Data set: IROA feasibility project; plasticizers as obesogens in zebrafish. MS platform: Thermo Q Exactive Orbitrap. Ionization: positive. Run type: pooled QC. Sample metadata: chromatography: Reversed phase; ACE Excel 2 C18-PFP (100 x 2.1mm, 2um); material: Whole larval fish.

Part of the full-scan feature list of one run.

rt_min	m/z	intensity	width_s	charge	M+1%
6.28	171.103	2.2e6	3	-	-
6.28	166.086	2.2e7	3	1	10
6.28	83.061	2.1e6	3	1	7
6.28	111.039	5.0e5	4	-	-
6.28	113.963	3.6e5	109	-	-
6.29	102.128	6.9e5	12	-	-
6.31	162.998	5.4e5	72	-	-
6.47	189.055	4.8e6	2	1	6
6.47	149.063	1.5e6	2	1	6
6.50	230.082	4.3e5	2	1	9
6.50	208.099	4.2e5	2	1	9
6.64	137.009	1.3e6	2	1	5
6.64	194.118	1.1e6	11	-	-
6.66	134.045	4.0e5	2	1	4
6.71	98.512	2.0e6	239	-	-
6.81	70.013	1.0e6	77	-	-
6.82	157.083	3.9e5	2	1	6
6.88	124.517	9.9e6	3	1	1
6.88	234.994	2.9e6	2	1	7
6.88	170.015	1.6e6	2	2	12
6.88	115.511	1.6e6	3	-	-
6.88	173.024	1.2e6	2	1	5
6.88	113.009	9.3e5	3	-	-
6.88	125.019	8.1e5	3	-	-
6.88	125.514	4.7e5	3	-	-
6.88	73.028	4.5e5	1	1	4
6.88	249.958	3.7e5	3	-	-
6.88	133.032	1.4e6	2	1	6
6.88	106.036	6.5e5	2	-	-
6.88	105.037	8.2e7	2	1	5
6.88	136.025	3.5e6	3	1	1
6.88	87.026	2.4e6	2	1	4
6.89	83.061	1.5e6	3	1	6
6.89	133.522	3.7e5	3	-	-
6.94	99.513	3.7e5	255	-	-
6.98	70.012	1.0e6	12	-	-
6.98	158.961	9.3e5	220	-	-
7.05	122.547	7.7e5	1	-	-
7.06	145.035	3.6e5	161	-	-
7.08	114.091	1.1e6	3	1	8
7.20	82.537	7.0e5	303	-	-
7.27	105.037	2.8e6	2	1	4
7.27	188.522	7.6e5	2	2	14
7.27	314.089	7.1e5	2	1	10
7.27	319.044	5.6e5	2	1	13
7.27	177.014	4.1e5	2	2	11
7.31	70.012	1.0e6	16	-	-
7.35	105.037	3.6e6	2	1	4
7.35	188.522	1.6e6	2	2	14
7.35	314.089	1.3e6	2	1	12
7.35	177.014	1.2e6	2	-	-
7.35	319.045	8.4e5	2	1	10
7.35	140.068	1.1e6	67	1	5
7.37	144.982	3.9e5	5	1	5
7.38	150.127	1.7e6	3	1	11
7.39	205.033	1.6e6	2	1	6
7.39	192.138	4.3e5	3	1	13
7.45	113.096	1.8e6	2	1	7
7.60	171.099	1.6e6	9	1	8
7.60	149.117	8.9e5	9	-	-
7.65	230.097	3.8e6	2	1	18
7.65	415.224	6.6e5	2	1	35
7.65	424.245	4.3e5	2	-	-
7.65	227.079	4.3e5	3	-	-
7.65	208.116	1.7e8	2	1	19
7.65	191.089	4.6e7	2	1	13
7.65	83.060	5.3e6	3	1	5
7.65	119.071	4.6e5	2	-	-
7.65	216.133	3.6e8	2	1	0
7.65	199.108	8.8e7	2	1	0
7.65	205.097	2.0e7	2	1	13
7.65	188.070	5.9e6	2	1	12
7.65	207.110	5.2e6	2	-	-
7.65	190.083	1.5e6	2	-	-
7.65	141.111	1.3e6	2	-	-
7.65	162.110	1.1e6	2	-	-
7.65	126.092	9.6e5	2	-	-
7.65	132.077	8.6e5	2	-	-
7.65	147.066	7.4e5	2	-	-
7.65	125.083	7.3e5	2	-	-
7.65	153.106	5.5e5	2	-	-
7.65	157.063	5.1e5	3	-	-
7.65	134.093	5.1e5	2	-	-
7.66	215.130	3.2e7	2	-	-
7.66	198.104	8.0e6	2	-	-
7.66	431.259	2.6e6	2	-	-
7.66	423.243	2.4e6	2	-	-
7.66	118.086	2.4e6	3	1	6
7.66	217.130	2.3e6	2	-	-
7.66	139.095	2.2e6	2	-	-
7.66	169.125	2.2e6	2	-	-
7.66	155.090	1.4e6	2	-	-
7.66	214.127	1.3e6	2	-	-
7.66	170.109	7.1e5	2	-	-
7.66	154.114	6.6e5	2	-	-
7.66	76.030	5.2e5	2	-	-
7.66	430.258	4.4e5	2	-	-
7.66	153.054	3.7e5	2	-	-
7.66	238.115	7.9e6	2	-	-
7.66	254.089	7.4e5	3	-	-
7.66	237.113	7.2e5	2	-	-
7.66	300.086	5.0e5	3	-	-
7.66	167.012	1.8e6	239	1	6
7.67	111.039	3.1e6	4	-	-
7.68	99.531	8.2e6	6	1	0
7.68	100.033	5.9e5	6	-	-
7.73	70.013	1.1e6	30	-	-
7.75	111.117	5.9e5	2	1	8
7.79	115.075	8.9e5	3	1	6
7.85	249.059	1.5e6	2	1	9
7.87	130.159	8.1e5	3	1	8
7.90	198.107	4.4e7	2	1	8
7.90	83.061	2.0e6	2	1	6
7.90	180.070	1.4e6	2	2	16
7.90	168.562	1.2e6	2	2	13
7.90	111.039	1.7e6	3	-	-
7.90	140.068	1.2e6	38	1	5
7.95	91.027	1.1e6	297	-	-
7.97	216.138	5.1e5	2	1	16
8.05	70.013	1.1e6	26	-	-
8.13	228.133	1.9e6	2	1	1
8.13	220.116	1.0e6	2	1	15
8.13	217.097	4.1e5	2	1	13
8.27	231.113	5.5e5	2	1	15
8.30	70.013	1.2e6	16	-	-
8.30	81.521	3.2e6	42	-	-
8.31	90.526	1.7e7	325	-	-
8.37	92.522	4.7e5	193	-	-
8.46	109.101	6.6e6	2	1	9
8.46	127.111	2.3e6	2	1	9
8.46	133.064	7.2e5	2	-	-
8.46	145.122	6.0e5	2	1	9
8.50	171.992	4.6e5	223	-	-
8.51	116.018	5.3e5	2	-	-
8.51	175.013	5.1e5	2	-	-
8.51	134.045	5.2e7	2	1	4
8.51	178.035	8.2e6	2	1	5
8.51	256.079	7.8e6	2	1	9
8.51	138.013	5.0e6	2	-	-
8.51	149.521	4.5e6	2	1	2
8.51	116.034	3.3e6	2	1	4
8.51	83.061	2.8e6	2	1	5
8.51	132.029	2.4e6	2	1	5
8.51	88.039	2.0e6	2	1	4
8.51	160.024	1.9e6	2	1	6
8.51	197.007	1.5e6	2	1	2
8.51	129.007	1.2e6	3	-	-
8.51	74.023	6.8e5	2	1	2
8.51	213.018	6.4e5	2	1	7
8.51	200.017	6.1e5	2	1	7
8.51	150.023	4.6e5	2	2	15
8.51	147.018	3.8e5	2	-	-
8.51	138.514	3.7e5	2	-	-
8.52	127.526	4.9e5	3	-	-
8.53	88.023	4.2e5	2	-	-
8.57	245.128	4.6e5	2	1	17
8.63	70.013	1.1e6	7	-	-
8.66	149.045	6.3e5	4	-	-
8.67	167.055	4.4e5	4	-	-
8.72	167.083	2.0e6	2	1	7
8.72	111.020	8.6e5	356	-	-
8.76	88.023	4.8e5	56	-	-
8.78	180.159	1.1e6	3	1	9
8.78	79.018	8.4e5	17	-	-
8.79	163.133	9.9e6	3	1	9
8.79	185.115	9.3e6	3	1	8
8.79	83.061	1.2e6	5	1	6
8.79	107.070	1.2e6	3	1	5
8.79	89.060	3.8e5	3	-	-
8.80	79.018	8.0e5	4	-	-
8.84	81.521	3.5e6	29	-	-
8.88	70.013	1.1e6	21	-	-
8.89	79.018	7.0e5	7	-	-
8.89	81.521	3.5e6	4	-	-
8.93	239.088	4.8e5	3	1	11
8.94	81.521	3.5e6	7	-	-
9.06	110.020	1.5e6	314	-	-
9.08	133.032	4.4e5	3	1	6
9.09	81.521	3.7e6	6	-	-
9.14	70.013	1.1e6	11	-	-
9.17	81.521	3.6e6	7	1	0
9.23	70.012	1.0e6	1	-	-
9.24	171.102	6.6e5	2	1	11
9.24	155.059	4.8e5	2	2	15
9.24	189.112	3.7e5	3	1	10
9.27	81.521	3.5e6	2	-	-
9.31	70.013	1.0e6	11	-	-
9.32	81.521	3.6e6	3	-	-
9.34	183.077	6.1e5	2	1	7
9.36	81.521	3.1e6	1	-	-
9.37	191.127	3.7e6	3	1	10
9.37	213.109	3.6e6	4	1	9
9.37	101.060	1.6e6	3	1	8
9.37	208.154	7.7e5	3	1	10
9.37	131.106	6.0e5	4	1	8
9.39	81.521	3.5e6	4	1	0
9.48	70.013	1.0e6	6	-	-
9.50	81.521	3.4e6	3	-	-
9.55	81.521	3.3e6	1	-	-
9.60	81.521	3.6e6	3	1	0
9.61	70.013	9.9e5	16	-	-
9.61	218.211	9.7e5	2	1	12
9.61	79.018	5.8e5	18	-	-
9.65	81.521	3.4e6	3	-	-
9.70	81.521	3.6e6	2	-	-
9.70	104.030	5.0e5	197	-	-
9.78	81.521	3.4e6	6	-	-
9.78	233.078	4.2e5	3	1	12
9.82	81.521	3.4e6	1	-	-
9.82	70.013	9.4e5	46	-	-
9.82	102.535	1.6e6	213	-	-
9.85	81.521	3.6e6	1	-	-
9.90	81.521	3.4e6	4	-	-
9.94	79.018	5.4e5	17	-	-
9.96	81.521	3.4e6	1	-	-
9.99	81.521	3.3e6	2	1	0
10.01	81.521	3.6e6	1	1	0
10.07	81.521	3.4e6	4	-	-
10.07	94.045	7.1e5	271	1	2
10.10	102.034	1.8e7	246	-	-
10.10	81.521	3.4e6	4	1	0
10.19	81.521	3.5e6	3	-	-
10.19	213.146	3.7e5	2	1	13
10.22	81.521	3.3e6	1	1	0
10.28	81.521	3.3e6	4	-	-
10.30	79.018	4.6e5	21	-	-
10.32	81.521	3.2e6	5	-	-
10.40	81.521	3.2e6	3	-	-
10.48	427.264	3.8e5	2	1	25
10.51	81.521	3.3e6	11	-	-
10.56	79.018	4.2e5	21	-	-
10.56	70.013	7.4e5	4	-	-
10.58	244.190	3.8e5	2	1	16
10.60	427.264	7.0e5	2	1	23
10.63	70.013	7.1e5	1	-	-
10.64	227.164	6.3e5	2	1	14
10.70	81.521	3.1e6	16	-	-
10.88	83.061	3.3e6	3	1	6
10.88	507.266	6.4e5	2	1	23
10.88	124.052	5.4e5	2	-	-
10.88	130.086	4.3e7	2	1	6
10.88	132.102	2.3e7	2	1	7
10.88	176.092	1.2e7	2	1	8
10.88	135.560	2.8e6	2	1	1
10.88	126.554	2.4e6	3	-	-
10.88	158.081	2.3e6	2	1	8
10.88	254.135	1.9e6	2	1	12
10.88	112.076	1.8e6	2	1	6
10.88	86.096	1.4e6	2	1	6
10.88	115.047	3.7e5	2	-	-
10.89	147.068	1.2e6	3	-	-
10.89	111.039	2.2e6	10	-	-
10.91	140.068	9.6e5	80	-	-
10.93	81.521	2.7e6	5	-	-
10.96	246.242	2.8e6	2	1	15
10.96	331.248	1.2e6	2	1	21
10.96	295.227	7.1e5	2	1	20
11.01	70.013	6.6e5	62	-	-
11.02	81.521	2.7e6	8	-	-
11.08	331.248	1.7e6	2	1	21
11.10	427.264	4.8e5	4	1	25
11.15	81.521	2.5e6	4	-	-
11.17	223.063	5.3e5	2	-	-
11.18	134.045	9.3e5	2	1	4
11.23	81.521	2.4e6	24	-	-
11.27	237.145	3.7e5	3	1	12
11.30	134.045	8.4e5	2	1	4
11.36	228.195	8.6e5	14	1	14
11.36	158.153	6.4e5	3	1	10
11.37	250.177	1.0e6	14	1	14
11.39	122.547	1.2e6	210	-	-
11.50	279.092	1.4e6	3	1	19
11.50	301.074	4.4e5	3	1	20
11.61	81.521	2.0e6	26	-	-
11.65	74.060	5.4e5	212	-	-
11.65	295.227	3.8e5	3	1	20
11.67	331.248	1.3e6	3	1	20
11.90	214.090	6.0e5	3	1	11
12.04	81.521	1.4e6	22	-	-
12.12	277.179	7.6e5	3	1	19
12.18	311.185	1.5e6	3	1	19
12.24	274.273	1.3e7	3	1	17
12.24	296.255	1.7e6	3	1	18
12.30	230.247	1.4e6	3	1	15
12.37	129.127	4.5e5	3	1	10
12.40	81.521	1.1e6	2	-	-
12.42	177.054	5.7e5	3	1	10
12.42	223.097	4.9e5	3	1	12
12.43	354.285	9.8e5	2	1	18
12.58	199.169	6.0e5	3	1	13
12.58	111.117	4.1e5	3	1	9
12.60	81.521	9.3e5	8	-	-
12.60	209.154	5.0e5	3	1	14
12.62	179.107	7.1e5	3	1	11
12.73	81.521	8.7e5	3	-	-
12.77	295.190	4.8e6	3	1	20
12.77	208.099	3.7e5	2	2	22
12.80	337.074	6.7e5	3	1	25
12.84	81.521	7.5e5	3	-	-
12.91	81.521	6.8e5	5	-	-
12.97	299.257	1.0e6	3	1	20
12.97	281.247	4.6e5	3	1	20
12.98	255.193	5.0e5	3	1	14
13.02	250.118	5.6e5	3	1	13
13.05	259.189	3.6e5	3	1	15
13.06	81.521	6.0e5	2	-	-
13.10	81.521	6.0e5	5	-	-
13.11	209.154	5.1e5	3	1	15
13.14	239.127	1.1e6	2	1	14
13.14	196.151	3.8e5	3	-	-
13.18	81.521	5.2e5	2	-	-
13.21	183.080	2.1e6	3	1	15
13.25	81.521	4.6e5	1	-	-
13.28	81.521	4.6e5	1	-	-
13.31	81.521	4.4e5	1	-	-
13.36	81.521	4.5e5	3	-	-
13.40	195.101	1.1e7	3	1	12
13.40	167.070	8.2e5	3	1	11
13.52	352.304	5.2e5	3	1	18
13.54	279.159	4.9e5	3	1	18
13.54	149.023	4.5e5	3	1	8
13.56	225.148	3.7e5	3	1	14
13.58	308.279	5.7e5	3	1	18
13.58	313.233	5.2e5	3	1	19
13.58	291.253	5.1e5	3	1	15
13.62	399.248	3.6e6	2	1	21
13.62	421.231	1.8e6	2	1	18
13.65	302.304	2.4e6	4	1	19
13.66	269.209	5.4e5	3	1	14
13.79	279.101	7.5e5	2	1	18
13.79	347.125	4.7e5	2	1	23
13.84	204.138	6.1e5	3	1	14
13.87	214.253	4.6e5	4	1	15
13.90	411.094	1.6e6	3	1	33
13.90	371.101	8.2e5	3	1	33
13.90	389.110	5.4e5	3	1	36
13.92	209.154	5.1e5	3	1	14
14.14	249.184	4.4e5	3	1	17
14.20	294.205	5.5e6	3	1	18
14.20	221.117	3.6e6	3	1	14
14.20	299.161	1.3e6	3	1	19
14.20	277.178	1.2e6	3	1	20
14.20	322.237	4.3e5	3	1	20
14.20	203.107	6.6e5	3	1	16
14.20	308.221	3.7e5	3	1	20
14.21	235.168	2.1e6	3	1	17
14.30	219.175	8.3e5	3	1	16
14.53	277.178	6.8e5	3	1	20
14.55	365.135	4.5e5	7	1	21
14.60	163.075	6.3e5	7	1	10
14.72	279.159	4.4e6	3	1	17
14.72	149.023	2.4e6	3	1	9
14.72	301.141	1.4e6	3	1	17
14.72	205.086	1.4e6	3	1	12
14.72	313.143	6.2e5	3	1	21
14.79	438.379	4.2e5	6	1	26
14.82	445.120	8.3e5	3	1	44
14.82	463.130	7.1e5	3	1	42
14.82	485.110	6.7e5	3	1	42
14.82	480.157	4.3e5	3	1	41
14.82	223.063	3.8e5	3	-	-
14.87	394.353	5.4e5	7	1	23
14.95	350.324	4.7e5	7	1	21
15.47	330.335	6.7e5	6	1	23
15.68	554.175	1.1e6	3	1	49
15.68	371.101	9.2e5	3	1	33
15.78	242.283	1.0e8	8	1	18
15.82	434.230	1.5e7	115	-	-
15.82	436.229	8.4e5	116	-	-
15.82	242.263	6.3e5	3	1	13
15.97	435.232	4.5e6	116	-	-
16.04	315.252	8.2e5	4	1	21
16.08	331.282	5.4e5	4	-	-
16.63	149.023	7.3e5	6	1	10
16.63	391.284	3.5e6	6	1	26
16.63	413.264	9.9e5	6	1	25
16.70	628.195	7.8e5	3	1	57
16.89	143.081	3.7e5	152	-	-
16.92	247.166	1.1e6	90	-	-
16.94	101.071	5.3e6	70	1	5
16.98	338.342	4.9e5	5	1	26
16.98	144.982	4.9e5	56	-	-
17.01	113.071	2.1e7	2	-	-
17.01	83.060	1.1e7	5	1	5
17.01	124.087	6.9e6	3	1	7
17.01	140.081	6.2e6	3	-	-
17.01	122.071	1.4e6	7	-	-
17.01	98.071	9.0e5	4	-	-
17.01	136.086	6.8e5	3	-	-
17.01	100.039	4.6e5	8	1	7
17.01	97.076	4.6e5	4	-	-
17.01	74.060	3.8e5	22	-	-
17.01	160.074	3.8e5	2	-	-
17.02	192.101	6.2e5	3	1	7
17.02	123.055	5.7e5	3	1	8
17.02	125.071	8.0e6	4	1	6
17.02	96.068	1.5e6	4	1	5
17.02	124.063	9.5e5	3	-	-
17.03	121.063	1.5e6	8	1	7
17.03	163.098	1.5e6	7	-	-
